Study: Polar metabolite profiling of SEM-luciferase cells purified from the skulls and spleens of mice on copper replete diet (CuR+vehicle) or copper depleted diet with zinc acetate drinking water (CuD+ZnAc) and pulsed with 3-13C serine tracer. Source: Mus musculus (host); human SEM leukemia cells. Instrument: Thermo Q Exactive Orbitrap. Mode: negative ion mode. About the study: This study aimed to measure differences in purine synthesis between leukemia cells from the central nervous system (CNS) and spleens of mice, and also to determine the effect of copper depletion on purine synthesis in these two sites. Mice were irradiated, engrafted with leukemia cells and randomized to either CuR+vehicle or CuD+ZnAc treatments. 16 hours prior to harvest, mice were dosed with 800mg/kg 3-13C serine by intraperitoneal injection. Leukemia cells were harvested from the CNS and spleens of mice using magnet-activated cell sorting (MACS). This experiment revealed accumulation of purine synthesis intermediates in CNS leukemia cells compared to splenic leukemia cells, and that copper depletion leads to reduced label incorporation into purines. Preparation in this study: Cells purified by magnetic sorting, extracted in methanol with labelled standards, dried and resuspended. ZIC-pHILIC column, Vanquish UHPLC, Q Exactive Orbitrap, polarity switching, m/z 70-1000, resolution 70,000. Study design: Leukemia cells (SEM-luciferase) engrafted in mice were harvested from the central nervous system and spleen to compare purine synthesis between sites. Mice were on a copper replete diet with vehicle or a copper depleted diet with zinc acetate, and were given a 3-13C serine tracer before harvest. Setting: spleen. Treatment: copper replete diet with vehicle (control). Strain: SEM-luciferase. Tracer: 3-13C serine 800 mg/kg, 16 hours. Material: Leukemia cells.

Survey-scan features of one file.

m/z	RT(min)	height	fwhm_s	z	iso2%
135.019	6.87	2.2e5	14	-	-
336.063	6.89	2.5e6	21	-	-
102.056	6.89	1.2e6	17	-	-
338.079	6.89	9.0e5	21	-	-
137.941	6.89	7.5e5	47	-	-
337.049	6.89	7.1e5	19	-	-
315.034	6.89	6.8e5	23	-	-
125.900	6.89	4.6e5	21	-	-
357.069	6.89	3.4e5	24	-	-
342.981	6.89	3.3e5	21	-	-
376.051	6.89	2.8e5	24	-	-
264.062	6.89	2.7e5	8	-	-
365.014	6.89	2.3e5	10	-	-
206.164	6.89	2.1e5	43	-	-
138.038	6.89	1.7e5	10	-	-
507.059	6.89	1.6e5	8	-	-
349.040	6.91	2.7e6	15	1	-
353.054	6.91	1.4e6	31	-	-
369.015	6.91	7.4e5	15	-	-
189.041	6.91	5.7e5	14	-	-
244.028	6.91	5.6e5	27	-	-
135.073	6.91	5.6e5	9	-	-
96.978	6.91	5.5e5	59	-	-
322.995	6.91	5.3e5	20	-	-
226.182	6.91	4.6e5	43	-	-
154.963	6.91	3.9e5	19	-	-
74.025	6.91	3.8e5	24	-	-
307.031	6.91	3.0e5	9	-	-
91.717	6.91	2.3e5	17	-	-
448.016	6.91	2.2e5	10	-	-
197.005	6.91	2.1e5	7	-	-
293.176	6.93	1.6e6	74	-	-
299.063	6.93	7.2e5	14	-	-
156.002	6.93	4.2e5	30	-	-
229.959	6.93	4.1e5	73	-	-
404.058	6.93	3.5e5	17	-	-
171.140	6.93	3.3e5	64	-	-
138.968	6.93	3.0e5	17	-	-
184.962	6.93	3.0e5	19	-	-
297.244	6.93	2.9e5	15	-	-
